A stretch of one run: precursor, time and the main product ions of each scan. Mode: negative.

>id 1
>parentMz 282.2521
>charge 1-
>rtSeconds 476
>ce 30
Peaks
1. 282.2523|100
2. 148.8298|39
3. 148.8125|14
4. 165.8555|10
5. 237.9783|9
6. 98.8766|8

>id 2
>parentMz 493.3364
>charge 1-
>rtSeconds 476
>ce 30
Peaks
1. 493.3360|100
2. 96.9599|12

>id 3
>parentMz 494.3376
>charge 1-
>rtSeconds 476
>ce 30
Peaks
1. 494.3390|100
2. 96.9599|11

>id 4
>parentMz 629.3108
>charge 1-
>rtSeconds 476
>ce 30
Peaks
1. 493.3357|100
2. 561.3232|5

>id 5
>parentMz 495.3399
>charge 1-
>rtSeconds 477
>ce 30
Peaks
1. 495.3375|100
2. 96.9600|7
3. 98.9557|6
4. 98.9638|1

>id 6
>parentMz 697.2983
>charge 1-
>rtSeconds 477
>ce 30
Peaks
1. 493.3357|100
2. 561.3223|7

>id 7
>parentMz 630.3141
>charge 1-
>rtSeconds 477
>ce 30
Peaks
1. 494.3386|100
2. 493.3359|9
3. 562.3269|5
4. 494.2965|3

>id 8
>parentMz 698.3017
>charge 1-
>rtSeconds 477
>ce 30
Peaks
1. 494.3387|100
2. 493.3354|15
3. 562.3256|4
4. 494.2962|2
5. 494.3811|2

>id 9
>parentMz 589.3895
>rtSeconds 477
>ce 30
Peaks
1. 277.1227|100
2. 112.9855|32
3. 146.0821|17
4. 180.9729|15
5. 283.2646|14
6. 217.1197|13
7. 248.9606|13
8. 130.0333|9
9. 493.3379|8
10. 295.2273|5

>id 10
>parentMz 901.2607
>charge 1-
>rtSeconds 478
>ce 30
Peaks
1. 493.3362|100
2. 561.3224|50
3. 112.9853|12
4. 655.9140|4
5. 434.9620|4
6. 323.2259|4
7. 613.6654|4
8. 195.9513|4
9. 493.9819|3
10. 493.3672|2

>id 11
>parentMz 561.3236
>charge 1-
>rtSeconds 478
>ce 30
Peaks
1. 493.3358|100
2. 96.9600|3

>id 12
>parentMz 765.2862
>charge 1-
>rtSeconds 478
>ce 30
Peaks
1. 493.3358|100
2. 561.3234|17
3. 112.9850|3

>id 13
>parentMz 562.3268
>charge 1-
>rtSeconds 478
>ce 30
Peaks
1. 494.3387|100
2. 96.9600|4
3. 493.3361|4

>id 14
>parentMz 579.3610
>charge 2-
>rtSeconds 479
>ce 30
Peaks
1. 277.1228|100
2. 494.3387|54
3. 173.4840|31
4. 238.9315|25
5. 102.9564|24
6. 173.4932|20
7. 493.3355|12
8. 612.9224|10
9. 406.9461|10
10. 112.9854|10

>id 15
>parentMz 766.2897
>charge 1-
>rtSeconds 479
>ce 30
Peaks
1. 494.3388|100
2. 562.3267|23
3. 493.3357|17
4. 177.0086|4
5. 271.8021|4
6. 490.1551|4
7. 148.1832|4
8. 281.8978|3
9. 215.7744|3
10. 112.9266|3

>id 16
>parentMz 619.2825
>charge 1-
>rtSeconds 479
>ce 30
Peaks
1. 493.3356|100
2. 551.2938|61
3. 493.3742|8
4. 326.7571|4
5. 100.0321|4

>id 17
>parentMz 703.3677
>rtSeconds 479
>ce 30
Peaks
1. 100.9335|100
2. 158.9752|49
3. 493.3385|24
4. 145.0620|11
5. 339.8716|8
6. 426.2190|7
7. 153.9465|7
8. 109.0180|7
9. 97.0620|7
10. 249.7485|7

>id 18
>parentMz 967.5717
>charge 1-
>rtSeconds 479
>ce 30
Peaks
1. 655.4221|100
2. 437.2532|35
3. 221.1544|34
4. 277.1805|32
5. 926.1052|28
6. 83.1098|24
7. 694.6992|24
8. 112.9361|24
9. 155.9886|23

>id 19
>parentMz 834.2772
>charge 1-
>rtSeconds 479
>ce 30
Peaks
1. 494.3388|100
2. 562.3261|33
3. 493.3352|22
4. 148.8359|21
5. 148.8287|13
6. 148.8415|12
7. 148.8119|10
8. 148.8233|10
9. 148.8472|9
10. 112.9854|9

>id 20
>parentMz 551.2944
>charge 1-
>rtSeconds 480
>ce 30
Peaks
1. 493.3356|100
2. 551.2952|15
3. 493.2946|4
4. 96.9598|3
5. 208.9187|2

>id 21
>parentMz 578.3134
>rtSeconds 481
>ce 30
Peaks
1. 493.3355|100
2. 578.3132|14
3. 494.3398|12
4. 327.6808|4
5. 121.1231|4
6. 360.6812|4
7. 88.0625|4
8. 407.7060|3

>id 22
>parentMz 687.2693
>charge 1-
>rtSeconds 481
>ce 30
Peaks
1. 493.3358|100
2. 551.2946|42
3. 493.3736|7
4. 110.0817|5
5. 561.3263|5
6. 449.7851|5
7. 670.2153|5
8. 438.8951|5
9. 93.9727|5
10. 188.9896|4

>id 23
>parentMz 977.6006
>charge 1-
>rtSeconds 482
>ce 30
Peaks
1. 655.4213|100
2. 437.2549|41
3. 347.2225|28
4. 277.1810|24
5. 331.7287|10
6. 226.7867|10
7. 307.9766|9
8. 464.2863|9
9. 809.1945|9
10. 850.3230|9

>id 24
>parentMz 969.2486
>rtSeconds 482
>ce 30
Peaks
1. 493.3367|100
2. 561.3222|68
3. 112.9853|12
4. 409.6612|10
5. 615.3845|10
6. 707.3729|9
7. 137.9922|9
8. 322.7581|9
9. 180.9727|8
10. 187.1774|8

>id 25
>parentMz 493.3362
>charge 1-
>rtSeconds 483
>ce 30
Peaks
1. 493.3358|100
2. 96.9599|12

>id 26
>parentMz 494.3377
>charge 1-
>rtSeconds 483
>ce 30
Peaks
1. 494.3389|100
2. 96.9599|11

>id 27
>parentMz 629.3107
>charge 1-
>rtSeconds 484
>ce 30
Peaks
1. 493.3357|100
2. 561.3236|4
3. 173.4868|2

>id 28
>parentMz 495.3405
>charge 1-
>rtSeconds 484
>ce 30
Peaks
1. 495.3466|100
2. 96.9599|6
3. 98.9558|4
4. 98.9641|1

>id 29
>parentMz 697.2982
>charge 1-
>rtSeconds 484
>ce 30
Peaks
1. 493.3357|100
2. 561.3232|7

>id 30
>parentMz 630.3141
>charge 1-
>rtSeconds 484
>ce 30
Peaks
1. 494.3389|100
2. 493.3369|8
3. 562.3270|5
4. 494.2966|2

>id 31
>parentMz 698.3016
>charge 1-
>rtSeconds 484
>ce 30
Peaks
1. 494.3388|100
2. 493.3348|11
3. 562.3273|7
4. 410.4190|2
5. 453.2424|2

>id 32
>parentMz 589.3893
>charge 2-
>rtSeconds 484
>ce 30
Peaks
1. 277.1228|100
2. 112.9854|55
3. 248.9604|52
4. 180.9729|29
5. 493.3354|21
6. 283.2647|13
7. 295.2283|10
8. 316.9480|9
9. 173.4862|9
10. 293.2122|8

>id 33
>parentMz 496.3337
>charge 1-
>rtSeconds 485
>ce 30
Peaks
1. 98.9557|100
2. 96.9597|54
3. 224.7958|21
4. 258.1621|19
5. 455.3785|18
6. 283.1591|18
7. 336.3012|17
8. 444.8056|17
9. 168.0557|16
10. 135.9517|15

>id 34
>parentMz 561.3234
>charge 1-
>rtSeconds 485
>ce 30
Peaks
1. 493.3357|100
2. 96.9599|3
3. 311.2953|2

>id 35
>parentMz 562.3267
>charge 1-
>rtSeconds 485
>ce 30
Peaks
1. 494.3388|100
2. 96.9600|3
3. 493.3356|3

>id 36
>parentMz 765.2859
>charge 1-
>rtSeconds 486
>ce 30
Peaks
1. 493.3357|100
2. 561.3231|19
3. 112.9854|3

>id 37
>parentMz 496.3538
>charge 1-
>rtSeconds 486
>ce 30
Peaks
1. 496.3569|100
2. 98.9558|5
3. 96.9597|3
4. 98.9639|2
5. 77.9140|1
6. 198.1203|1
7. 325.9156|1
8. 91.0137|1
9. 107.9335|1

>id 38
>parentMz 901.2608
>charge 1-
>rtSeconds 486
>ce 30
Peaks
1. 493.3355|100
2. 561.3236|65
3. 112.9853|12
4. 248.9603|8
5. 566.3499|6
6. 407.3987|5
7. 573.5859|5
8. 161.0137|5
9. 288.8850|5
10. 298.2351|5

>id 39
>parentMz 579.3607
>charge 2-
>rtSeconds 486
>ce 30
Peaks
1. 173.4897|100
2. 238.9315|90
3. 277.1226|85
4. 494.3394|83
5. 102.9567|69
6. 112.9852|27
7. 170.9442|25
8. 306.9191|23
9. 495.3465|15
10. 493.3390|14

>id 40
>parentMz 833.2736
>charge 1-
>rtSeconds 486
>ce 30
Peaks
1. 493.3358|100
2. 561.3225|25
3. 112.9852|6
4. 493.2946|4
5. 551.7754|3
6. 350.7339|2
7. 323.0038|2

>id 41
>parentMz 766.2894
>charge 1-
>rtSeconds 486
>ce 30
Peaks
1. 494.3390|100
2. 562.3264|17
3. 493.3357|16
4. 493.6626|5
5. 185.8280|4
6. 253.1144|4
7. 112.9846|4
8. 154.1926|4

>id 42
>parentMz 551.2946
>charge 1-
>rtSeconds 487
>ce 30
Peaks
1. 493.3356|100
2. 551.2963|13
3. 266.7499|3
4. 257.8480|3
5. 493.3679|3
6. 88.9025|3
7. 147.1191|3
8. 192.7917|3
9. 405.8160|3
10. 215.9403|3

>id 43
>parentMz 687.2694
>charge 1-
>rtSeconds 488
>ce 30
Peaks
1. 493.3354|100
2. 551.2938|37
3. 220.8177|6
4. 592.3915|6
5. 155.8672|6
6. 424.6582|6
7. 239.9571|5
8. 230.9862|5
9. 298.2215|5
10. 269.2930|5

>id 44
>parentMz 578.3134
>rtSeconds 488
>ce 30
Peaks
1. 493.3357|100
2. 578.3160|20
3. 494.3401|9
4. 408.9023|7
5. 443.1558|5
6. 360.7305|5
7. 256.2310|5
8. 555.0526|4
9. 395.1517|4
10. 114.8874|4

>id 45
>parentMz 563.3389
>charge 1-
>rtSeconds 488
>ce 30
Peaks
1. 495.3488|100
2. 311.2952|13
3. 494.3380|3
4. 409.7690|2
5. 493.3353|2
6. 312.3001|2
7. 153.1182|2

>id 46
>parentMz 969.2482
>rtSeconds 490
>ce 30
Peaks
1. 493.3351|100
2. 561.3225|82
3. 148.8326|49
4. 148.8205|22
5. 148.8264|21
6. 112.9856|19
7. 148.8389|18
8. 148.8146|17
9. 148.8503|17
10. 148.8446|17

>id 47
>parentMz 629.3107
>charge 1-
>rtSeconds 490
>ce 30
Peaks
1. 493.3356|100
2. 561.3234|6

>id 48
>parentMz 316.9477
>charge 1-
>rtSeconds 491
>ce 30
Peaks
1. 112.9854|100

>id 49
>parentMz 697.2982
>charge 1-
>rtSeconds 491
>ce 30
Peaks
1. 493.3357|100
2. 561.3245|7

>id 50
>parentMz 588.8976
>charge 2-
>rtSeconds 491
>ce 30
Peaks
1. 248.9604|100
2. 112.9855|86
3. 180.9729|39
4. 316.9477|16
5. 173.4888|15
6. 877.5870|3
7. 406.8642|3
8. 183.3323|3
9. 322.1254|2
10. 650.2390|2

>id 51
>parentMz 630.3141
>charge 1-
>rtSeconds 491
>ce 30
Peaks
1. 494.3389|100
2. 493.3349|12
3. 562.3257|5
4. 355.9510|2
5. 437.4302|2

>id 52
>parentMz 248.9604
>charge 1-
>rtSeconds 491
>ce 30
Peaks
1. 112.9855|100
2. 173.4857|9
3. 173.6287|3
4. 161.2206|3
5. 164.4180|3
6. 172.2432|3
7. 227.6574|3
8. 121.6847|3
9. 98.4791|3
10. 76.6878|3

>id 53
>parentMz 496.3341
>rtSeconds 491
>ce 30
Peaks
1. 98.9555|100
2. 96.9598|44
3. 183.0784|28
4. 408.2617|27
5. 173.1202|25

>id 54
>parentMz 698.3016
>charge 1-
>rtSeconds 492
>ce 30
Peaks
1. 494.3389|100
2. 493.3354|14
3. 562.3267|5
4. 142.1096|3
5. 408.2756|3
6. 611.6854|3
7. 408.1784|3
8. 280.7660|2
9. 635.8132|2

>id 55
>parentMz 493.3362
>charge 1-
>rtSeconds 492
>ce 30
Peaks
1. 493.3358|100
2. 96.9599|11

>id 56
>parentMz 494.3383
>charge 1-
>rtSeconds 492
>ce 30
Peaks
1. 494.3389|100
2. 96.9599|12

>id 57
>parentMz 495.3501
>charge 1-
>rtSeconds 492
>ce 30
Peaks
1. 495.3483|100
2. 96.9600|5
3. 98.9557|5
4. 98.9641|1

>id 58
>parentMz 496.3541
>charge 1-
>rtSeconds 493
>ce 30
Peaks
1. 496.3514|100
2. 98.9555|5
3. 96.9596|3
4. 406.0026|2
5. 405.9699|2
6. 234.7800|2
7. 142.1427|2
8. 84.8932|2
9. 76.0688|1

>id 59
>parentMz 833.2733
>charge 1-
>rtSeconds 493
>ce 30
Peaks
1. 493.3357|100
2. 561.3235|30
3. 112.9853|7
4. 78.9984|3
5. 261.8236|3

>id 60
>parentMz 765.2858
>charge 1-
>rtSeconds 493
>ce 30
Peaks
1. 493.3358|100
2. 561.3231|24
3. 112.9853|4

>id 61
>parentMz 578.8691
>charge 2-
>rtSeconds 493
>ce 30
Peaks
1. 238.9316|100
2. 102.9566|53
3. 493.3350|42
4. 306.9189|33
5. 173.4919|32
6. 170.9441|24
7. 112.9852|19
8. 173.4827|17
9. 248.9601|13
10. 180.9725|13

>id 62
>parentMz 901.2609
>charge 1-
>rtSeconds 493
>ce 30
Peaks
1. 493.3354|100
2. 561.3231|60
3. 409.0287|7
4. 227.1073|6
5. 303.2459|6
6. 501.0887|6
7. 105.8736|6
8. 477.7896|6
9. 338.2861|6
10. 185.8554|6

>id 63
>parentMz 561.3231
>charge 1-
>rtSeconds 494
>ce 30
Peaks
1. 493.3357|100
2. 311.2955|9
3. 96.9599|3

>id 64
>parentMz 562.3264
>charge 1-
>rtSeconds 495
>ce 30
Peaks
1. 494.3389|100
2. 312.2982|8
3. 96.9596|4
4. 311.2950|3
5. 493.3354|3
6. 494.3812|2

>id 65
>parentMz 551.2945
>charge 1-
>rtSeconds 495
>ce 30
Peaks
1. 493.3358|100
2. 551.2935|12
3. 504.7293|6
4. 365.8761|5
5. 284.9978|5
6. 90.0427|5
7. 411.2347|5
8. 451.9601|4

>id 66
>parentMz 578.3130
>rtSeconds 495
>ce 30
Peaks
1. 493.3356|100
2. 578.3139|24
3. 419.0859|8
4. 406.2963|7
5. 201.8342|7
6. 177.0282|7
7. 238.8634|6
8. 351.8971|6
9. 324.3193|6
10. 176.0623|6

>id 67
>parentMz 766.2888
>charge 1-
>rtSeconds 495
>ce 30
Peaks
1. 494.3390|100
2. 493.3374|23
3. 562.3264|19
4. 198.2004|9
5. 473.1437|8
6. 481.8675|8
7. 308.8660|8
8. 94.8663|7
9. 114.0314|7
10. 156.2009|7

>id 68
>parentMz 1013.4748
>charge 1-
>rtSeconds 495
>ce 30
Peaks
1. 148.8353|100
2. 148.8191|65
3. 148.8265|62
4. 148.8434|62
5. 945.4855|54
6. 591.2098|48
7. 148.8509|45
8. 148.8591|28
9. 157.1159|23
10. 734.5458|23

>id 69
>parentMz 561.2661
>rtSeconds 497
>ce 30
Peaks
1. 493.3357|100
2. 311.2955|13
3. 561.2657|8
4. 96.9600|3
5. 481.3068|3

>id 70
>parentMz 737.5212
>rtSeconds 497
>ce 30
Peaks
1. 473.2754|100
2. 455.2651|87
3. 148.8316|79
4. 293.2121|44
5. 281.2480|41
6. 148.8384|32
7. 148.8497|30
8. 148.8255|28
9. 148.8141|26
10. 148.8438|25

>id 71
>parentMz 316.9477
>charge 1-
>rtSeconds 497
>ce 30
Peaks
1. 112.9854|100
2. 173.4859|2

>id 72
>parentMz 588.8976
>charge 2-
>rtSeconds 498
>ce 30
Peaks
1. 248.9604|100
2. 112.9854|69
3. 180.9729|43
4. 316.9476|19
5. 173.4848|9
6. 173.4939|3

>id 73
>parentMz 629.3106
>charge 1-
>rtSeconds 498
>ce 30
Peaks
1. 493.3356|100
2. 561.3199|6

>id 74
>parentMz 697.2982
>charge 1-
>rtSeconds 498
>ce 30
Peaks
1. 493.3357|100
2. 561.3245|7

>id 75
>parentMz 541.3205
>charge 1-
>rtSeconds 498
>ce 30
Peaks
1. 541.3205|100
2. 325.3110|46
3. 341.1979|3
4. 125.0211|3
5. 420.4799|3
6. 99.9157|3
7. 254.9119|3
8. 158.1736|3
9. 330.2119|2
10. 78.8900|2

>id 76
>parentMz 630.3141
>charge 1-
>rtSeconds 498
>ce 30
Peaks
1. 494.3387|100
2. 493.3345|10
3. 562.3250|8
4. 401.0882|4
5. 584.4898|3
6. 324.6535|3
7. 555.9996|3
8. 84.0839|3
9. 279.7735|3
10. 96.9597|3

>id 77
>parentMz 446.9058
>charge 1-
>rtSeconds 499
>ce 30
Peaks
1. 174.9559|100
2. 242.9438|12
3. 146.9610|6
4. 76.0698|3
5. 149.8177|3
6. 166.2106|2
7. 100.1024|2

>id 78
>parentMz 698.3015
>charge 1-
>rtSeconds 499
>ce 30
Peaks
1. 494.3384|100
2. 148.8370|16
3. 148.8279|16
4. 493.3353|16
5. 148.8447|10
6. 148.8205|10
7. 148.8532|7
8. 148.8121|7
9. 494.3758|7
10. 516.1160|4

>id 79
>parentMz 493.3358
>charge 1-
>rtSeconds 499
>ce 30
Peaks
1. 493.3357|100
2. 96.9599|12

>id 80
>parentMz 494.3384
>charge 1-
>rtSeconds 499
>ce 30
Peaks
1. 494.3388|100
2. 96.9599|11

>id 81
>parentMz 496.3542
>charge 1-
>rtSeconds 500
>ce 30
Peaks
1. 496.3571|100
2. 96.9599|3
3. 98.9558|2
4. 224.1972|2
5. 212.9413|2

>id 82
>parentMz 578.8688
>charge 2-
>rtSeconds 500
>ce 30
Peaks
1. 238.9316|100
2. 102.9567|46
3. 170.9442|25
4. 173.4854|25
5. 306.9193|23
6. 493.3359|20
7. 112.9852|17
8. 248.9602|13
9. 180.9727|10
10. 173.4947|8

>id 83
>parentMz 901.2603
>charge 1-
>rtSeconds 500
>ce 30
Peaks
1. 493.3362|100
2. 561.3223|63
3. 472.3644|12
4. 780.9116|10
5. 210.9663|10
6. 116.9935|10
7. 689.7031|10
8. 128.1478|9
9. 141.0437|9
10. 229.7870|9

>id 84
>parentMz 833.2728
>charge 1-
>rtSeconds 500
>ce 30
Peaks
1. 493.3358|100
2. 561.3228|31
3. 112.9849|7
4. 773.7090|5
5. 647.5367|5
6. 821.5769|4
7. 264.0207|4
8. 128.0560|4
9. 131.8691|4

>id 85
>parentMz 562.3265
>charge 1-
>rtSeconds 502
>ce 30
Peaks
1. 494.3390|100
2. 312.2984|5
3. 493.3349|3
4. 96.9596|3
5. 127.0507|2

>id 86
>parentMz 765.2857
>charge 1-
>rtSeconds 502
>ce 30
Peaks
1. 493.3357|100
2. 561.3237|23
3. 493.2946|5
4. 385.8979|4
5. 112.9848|4
6. 519.1305|4
7. 615.9338|4
8. 314.1847|4
9. 91.1163|3
10. 503.5856|3

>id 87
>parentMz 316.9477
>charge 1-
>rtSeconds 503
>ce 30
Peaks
1. 112.9854|100
2. 173.4871|4

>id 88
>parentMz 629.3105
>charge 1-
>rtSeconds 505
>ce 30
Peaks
1. 493.3356|100
2. 561.3231|5

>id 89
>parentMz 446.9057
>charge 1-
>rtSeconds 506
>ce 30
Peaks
1. 174.9559|100
2. 242.9434|12
3. 146.9607|4
4. 395.9421|3
5. 242.9560|3
6. 264.1172|3
7. 80.0649|3
8. 78.0287|2

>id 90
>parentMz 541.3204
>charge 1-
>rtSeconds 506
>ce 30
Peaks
1. 541.3203|100
2. 325.3113|42
3. 175.1675|8
4. 337.0016|7
5. 230.9679|7
6. 83.1009|6

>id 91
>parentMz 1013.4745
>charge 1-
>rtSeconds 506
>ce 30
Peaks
1. 152.9953|100
2. 945.4851|76
3. 591.2113|68
4. 386.3781|31
5. 387.8892|29
6. 246.1178|29
7. 256.2388|28
8. 391.0244|27
9. 199.9867|26
10. 244.2519|26

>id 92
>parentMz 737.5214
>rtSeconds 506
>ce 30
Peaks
1. 455.2645|100
2. 473.2762|90
3. 293.2121|44
4. 171.1022|25
5. 311.2237|23
6. 281.2480|22
7. 600.5955|19
8. 79.8820|17
9. 137.9379|15
10. 203.0826|15

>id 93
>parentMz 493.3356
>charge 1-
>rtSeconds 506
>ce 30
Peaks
1. 493.3357|100
2. 96.9599|12

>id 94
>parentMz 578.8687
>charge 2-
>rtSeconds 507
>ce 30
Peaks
1. 238.9315|100
2. 102.9567|60
3. 306.9193|29
4. 170.9440|27
5. 248.9604|21
6. 112.9853|20
7. 173.4918|18
8. 180.9727|14
9. 173.4828|13
10. 493.3364|11

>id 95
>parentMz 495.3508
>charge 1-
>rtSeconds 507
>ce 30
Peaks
1. 495.3501|100
2. 96.9598|5
3. 98.9554|3
4. 489.1668|1
5. 150.0420|1
6. 90.8728|1
7. 76.0941|1
8. 126.9372|1
9. 82.0363|1
10. 425.8539|1

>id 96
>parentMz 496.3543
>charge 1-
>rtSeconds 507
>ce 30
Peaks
1. 496.3581|100
2. 206.2021|5
3. 82.9261|4
4. 109.0107|4
5. 103.8706|4
6. 294.6788|4
7. 254.9088|4
8. 123.9004|3

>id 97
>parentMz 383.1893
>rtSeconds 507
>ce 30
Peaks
1. 116.9284|100
2. 383.1895|89
3. 339.1995|29
4. 100.9334|27
5. 84.9385|21
6. 99.9255|12
7. 321.1892|12
8. 365.1781|4

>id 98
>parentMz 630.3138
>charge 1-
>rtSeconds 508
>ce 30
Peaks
1. 494.3392|100
2. 538.6183|6
3. 493.3359|6
4. 437.0560|5
5. 223.1999|5
6. 615.3245|4
7. 93.9231|4
8. 165.0607|4
9. 312.2255|4
10. 172.1182|4

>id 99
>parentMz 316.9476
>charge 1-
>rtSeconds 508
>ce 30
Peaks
1. 112.9854|100

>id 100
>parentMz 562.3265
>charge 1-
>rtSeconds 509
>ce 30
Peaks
1. 494.3390|100
2. 312.2984|5
3. 96.9599|3
4. 311.2961|3
5. 220.7766|3
6. 110.1109|3
7. 405.9410|3
8. 239.7358|2
9. 181.0916|2

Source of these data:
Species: Helicoverpa armigera
Mass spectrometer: Thermo Fusion Tribrid Orbitrap
Preparation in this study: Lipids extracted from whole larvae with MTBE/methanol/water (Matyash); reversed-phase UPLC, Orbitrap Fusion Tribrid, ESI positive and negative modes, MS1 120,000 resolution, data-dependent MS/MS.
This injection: method: negative mode; medium: artificial diet; material: whole larvae; time: late response (48 h); treatment: artificial diet (control)
Dataset: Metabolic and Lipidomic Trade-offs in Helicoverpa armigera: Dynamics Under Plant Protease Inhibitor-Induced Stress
